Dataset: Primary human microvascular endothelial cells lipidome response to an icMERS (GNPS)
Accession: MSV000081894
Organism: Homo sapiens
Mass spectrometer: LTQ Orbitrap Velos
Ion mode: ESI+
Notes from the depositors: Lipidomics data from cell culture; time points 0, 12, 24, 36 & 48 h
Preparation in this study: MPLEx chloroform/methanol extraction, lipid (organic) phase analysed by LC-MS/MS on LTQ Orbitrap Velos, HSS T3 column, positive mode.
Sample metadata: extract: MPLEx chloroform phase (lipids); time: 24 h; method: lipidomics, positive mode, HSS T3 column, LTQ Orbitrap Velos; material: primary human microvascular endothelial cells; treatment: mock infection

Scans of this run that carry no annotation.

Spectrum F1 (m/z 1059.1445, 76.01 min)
        peak     m/z (Th)      rel_int
           1    1042.2562          999
           2    1024.2125          778
           3    1041.2878          652
           4    1006.1497          347
           5    1004.1862          112
           6    1023.2301           98
           7     983.3542           77
           8    1049.9004           73
           9    1003.1458           61
          10    1031.0436           58
          11     806.5530           50
          12    1029.2826           46
          13     453.4968           43
          14     788.0312           42

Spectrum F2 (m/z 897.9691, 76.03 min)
        peak     m/z (Th)      rel_int
           1     880.0597          999
           2     842.0199          142
           3     814.0511          125
           4     800.0917          111
           5     631.7161           98
           6     645.7829           97
           7     687.9345           94
           8     673.9016           89
           9     547.7129           87
          10     828.0190           85
          11     701.9484           83
          12     785.9529           82
          13     533.7192           81
          14     880.9406           80
          15     603.5565           78
          16     659.8889           77
          17     771.9483           73
          18     435.4379           72
          19     757.9494           72
          20     715.9958           71
          21     617.7433           69
          22     589.7338           68
          23     729.9088           68
          24     744.0032           65
          25     505.6870           60
          26     351.4093           59
          27     575.7095           58
          28     519.7150           56
          29     477.6764           53
          30     840.1380           51
          31     561.7630           51
          32     871.1842           50
          33     601.7366           46
          34     421.4924           45
          35     281.3419           43

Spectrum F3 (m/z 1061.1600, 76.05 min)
        peak     m/z (Th)      rel_int
           1    1043.2638          999
           2    1025.1809           99
           3    1026.2444           87
           4    1044.2401           50
           5    1006.1868           41

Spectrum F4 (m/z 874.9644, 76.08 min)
        peak     m/z (Th)      rel_int
           1     858.0370          999
           2     856.9901          418
           3     575.6146           66
           4     829.0259           64
           5     601.5833           51
           6     577.6021           48
           7     689.6169           43

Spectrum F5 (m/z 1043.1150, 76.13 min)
        peak     m/z (Th)      rel_int
           1    1008.1176          999
           2    1026.0942          290
           3    1025.2563          170
           4     990.1017          148
           5    1007.2783           69
           6     969.1589           68

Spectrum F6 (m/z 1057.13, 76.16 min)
        peak     m/z (Th)      rel_int
           1    1040.3137          999
           2    1022.2817          946
           3    1039.3938          850
           4    1038.7216          162
           5    1021.2288          146
           6    1004.3314          128
           7     983.2619          114
           8     549.7818          104
           9     803.4509           89
          10     381.4538           78
          11     805.6310           59
          12     367.4241           58
          13     493.6814           57
          14     929.9568           56
          15    1015.1265           56
          16     902.3260           52
          17    1029.5260           50
          18     489.6707           49
          19     816.0678           49
          20     995.2375           48
          21     829.8366           43
          22     787.9620           43
          23     770.9640           41
          24     688.9547           41
          25     632.5650           40

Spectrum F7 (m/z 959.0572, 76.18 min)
        peak     m/z (Th)      rel_int
           1     942.1315          999
           2     941.3843          513
           3     924.1967          194
           4     940.4524           90
           5     923.4423           71
           6     659.6309           45

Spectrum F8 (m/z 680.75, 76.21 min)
        peak     m/z (Th)      rel_int
           1     357.3909          999
           2     358.3939          512
           3     356.3881          494

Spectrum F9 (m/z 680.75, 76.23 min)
        peak     m/z (Th)      rel_int
           1     357.4051          999
           2     358.3896          509

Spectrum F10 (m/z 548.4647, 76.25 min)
        peak     m/z (Th)      rel_int
           1     490.3316          999
           2     264.2661          207
           3     127.8957          207
           4     349.6832          184
           5     306.9372          171
           6     418.2775          160

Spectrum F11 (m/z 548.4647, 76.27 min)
        peak     m/z (Th)      rel_int
           1     530.4825          999
           2     490.3602          793
           3     531.2755          561
           4     512.4113          173
           5     418.3097          140
           6     310.2802          117
           7     282.2964          111
           8     348.3870          107
           9     461.0609          106
          10     532.3834          106
          11     449.3952          105
          12     306.2076           93
          13     475.3548           87
          14     436.1882           79
          15     270.3351           79
          16     400.2549           70
          17     123.1649           68
          18     361.2760           67
          19     447.2790           61
          20     436.8773           54
          21     476.1423           54
          22     256.2526           53
          23     504.5924           52
          24     477.6644           50
          25     430.2015           50
          26     424.3573           50
          27     494.3309           49
          28     442.2807           48
          29     482.4633           47
          30     223.2691           47
          31     457.3791           45
          32     229.0107           44
          33     281.2223           44
          34     224.1353           43
          35     305.1393           43
          36     441.2294           42

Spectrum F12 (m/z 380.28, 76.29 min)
        peak     m/z (Th)      rel_int
           1     362.2273          999
           2     363.2052          499
           3     268.2585          308
           4     321.1073          279
           5     322.3120          238
           6     237.2095          183
           7     109.0103          152
           8     279.2017          141
           9     345.3889          129
          10     344.2687          108
          11     298.3655          105
          12     278.3478          101
          13     295.2402          100
          14     292.3003           94
          15     310.3093           90
          16     348.1748           81
          17     264.8803           79
          18     336.3146           78
          19     281.2811           76
          20     226.1849           73
          21     183.1708           71
          22     155.1218           65
          23     243.0763           64
          24     157.0123           59
          25     153.1546           59
          26     211.0400           58
          27     233.9917           45
          28     215.1072           45
          29     175.1683           44
          30     320.3448           44
          31     323.2144           43

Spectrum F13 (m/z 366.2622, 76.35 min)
        peak     m/z (Th)      rel_int
           1     309.1104          999
           2     340.1739          504
           3     348.3430          297
           4     349.1938          212
           5     238.9176           99
           6     211.1670           89
           7     240.1977           78
           8     267.2740           61
           9     310.3104           59
          10     339.1917           55
          11     292.3001           52
          12     189.1632           49
          13     105.9783           49
          14     200.0876           47
          15     304.1061           47
          16     295.2696           47
          17     306.8609           45
          18     306.1411           45
          19     280.2647           44
          20     289.2839           41

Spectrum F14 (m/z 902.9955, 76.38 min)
        peak     m/z (Th)      rel_int
           1     886.1581          999
           2     885.1651          266
           3     603.5314          157
           4     590.8374           88

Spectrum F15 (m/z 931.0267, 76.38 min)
        peak     m/z (Th)      rel_int
           1     931.0292          999
           2     618.6899          392
           3     646.7216          186
           4     913.0189          177
           5     619.6933          154
           6     914.0217          124
           7     647.7247           76
           8     352.3935           73
           9     622.6847           39
          10     604.6743           32
          11     324.3622           32
          12     590.6586           27
          13     674.7521           22
          14     650.7169           19

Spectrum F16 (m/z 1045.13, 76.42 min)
        peak     m/z (Th)      rel_int
           1    1028.1205          999
           2    1010.0447          629
           3    1027.2528          102
           4     992.2162           97

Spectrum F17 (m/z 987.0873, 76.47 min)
        peak     m/z (Th)      rel_int
           1     987.0839          999
           2     109.1013          112
           3     227.1413           58
           4     484.7787           58
           5     316.2029           57
           6     494.7422           54
           7      97.1003           52
           8     287.2765           52
           9     316.9560           51
          10     273.0175           51
          11     749.4955           50
          12     902.1913           47
          13     736.2251           47
          14     222.0238           46

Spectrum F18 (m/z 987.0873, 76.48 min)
        peak     m/z (Th)      rel_int
           1     970.1769          999
           2     969.3179          605
           3     968.5703          128
           4     370.4062          113
           5     356.3503           83
           6     295.3188           76
           7     951.1407           74
           8     687.6301           70
           9     952.2405           67
          10     929.2348           66
          11     631.7784           60
          12     575.7283           59
          13     937.3644           44
          14     603.7188           44
          15     923.6230           41

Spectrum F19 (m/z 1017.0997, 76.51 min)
        peak     m/z (Th)      rel_int
           1    1000.2604          999
           2     999.5319          107

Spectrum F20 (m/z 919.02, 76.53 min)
        peak     m/z (Th)      rel_int
           1     902.1154          999
           2     901.2171          355
           3     590.8176          113
           4     900.2465           68
           5     647.8654           54
           6     618.8604           54
           7     606.4444           54
           8     562.6938           54
           9     680.7339           50
          10     873.1855           40

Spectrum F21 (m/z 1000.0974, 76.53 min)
        peak     m/z (Th)      rel_int
           1    1000.0948          999
           2     109.1006          954
           3     123.1165          903
           4      97.1006          712
           5      95.0850          684
           6     111.1158          511
           7     151.1474          489
           8     850.3528          376
           9     124.1194          365
          10     137.1309          359
          11     171.1143          351
          12     379.7357          331
          13     365.8464          306
          14     180.0288          298
          15     214.7492          292
          16     804.1068          286
          17     915.3195          283
          18     357.0468          280
          19     106.9749          277
          20     222.2392          272
          21     831.0860          269
          22     172.1582          268
          23     525.6209          266
          24     107.0365          258
          25     170.0772          248
          26     363.7456          248

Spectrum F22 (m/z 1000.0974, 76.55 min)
        peak     m/z (Th)      rel_int
           1     983.1636          999
           2     984.1716          802
           3     966.2669          425
           4     965.2429          146
           5     948.2352          137
           6     969.3633          105
           7     675.6007           70
           8     674.7853           61
           9     917.3015           59
          10     957.4224           56
          11     967.2139           53
          12     988.3315           52
          13     706.7329           47
          14     510.5263           47
          15     945.3411           45
          16     955.2290           41

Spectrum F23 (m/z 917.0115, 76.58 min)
        peak     m/z (Th)      rel_int
           1     900.0751          999
           2     899.2005          310
           3     898.1234           47

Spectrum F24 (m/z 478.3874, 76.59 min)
        peak     m/z (Th)      rel_int
           1     460.2985          999
           2     461.2585          420
           3     168.0434          154
           4     419.5032          117
           5     433.4538          110
           6     462.4411           80
           7     442.3838           80
           8     421.3457           74
           9     418.3209           73
          10     446.3081           67
          11     420.3130           64
          12     390.1447           62
          13     436.7606           57
          14     391.3684           49
          15     459.5268           47
          16     271.2704           47
          17     193.1351           46
          18     320.3257           44
          19     109.0659           42
          20     309.3696           42
          21     137.1723           41

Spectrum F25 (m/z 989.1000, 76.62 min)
        peak     m/z (Th)      rel_int
           1     972.1530          999
           2     971.1658          363
           3     632.7114           55
           4     661.5168           53
           5     956.6994           52
           6     908.2982           51
           7     898.2999           48
           8     688.6184           47
           9     953.6699           45
          10     510.6883           40

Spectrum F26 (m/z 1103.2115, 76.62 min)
        peak     m/z (Th)      rel_int
           1     140.8577          999
           2     728.9885          957
           3     125.9596          886
           4     150.9862          868
           5     832.3926          852
           6     932.1021          845
           7     310.2195          815
           8      92.0107          784
           9     201.8903          772
          10     657.5989          771
          11     167.8672          750
          12     467.2540          748

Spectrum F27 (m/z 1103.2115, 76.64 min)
        peak     m/z (Th)      rel_int
           1    1085.2506          999
           2    1067.3102          144
           3    1068.2281           77
           4    1086.1931           58

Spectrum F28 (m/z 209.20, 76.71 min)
        peak     m/z (Th)      rel_int
           1     149.0027          999
           2     191.0153          880
           3     167.1690          388
           4     139.1643          121

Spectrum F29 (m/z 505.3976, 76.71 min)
        peak     m/z (Th)      rel_int
           1     479.5446          999
           2     134.1356          899
           3     343.3328          861
           4     427.7433          856
           5     209.7696          832
           6     129.9090          827
           7     289.9885          820
           8     122.9648          817
           9     487.1230          808
          10     311.8292          804
          11     230.8167          770
          12     329.1760          717

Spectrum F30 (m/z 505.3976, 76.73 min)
        peak     m/z (Th)      rel_int
           1     487.5808          999
           2     469.3603          178
           3     193.1260          118
           4     139.0995           93
           5     235.1912           89
           6     497.2825           85
           7     418.4035           82
           8     184.2248           78
           9     409.2694           77
          10     393.4637           75
          11     488.5033           74
          12     227.2459           69
          13     448.8874           68
          14     216.1680           67
          15     249.2748           67
          16     199.2567           67
          17     110.9675           64
          18     431.3538           62
          19     444.4743           62
          20     109.0984           58
          21     417.4377           57
          22     293.1939           55
          23     268.1058           49
          24     220.8525           48
          25     412.1358           45
          26     360.4076           44
          27     305.2517           42
          28     446.2665           40
          29     464.1162           40
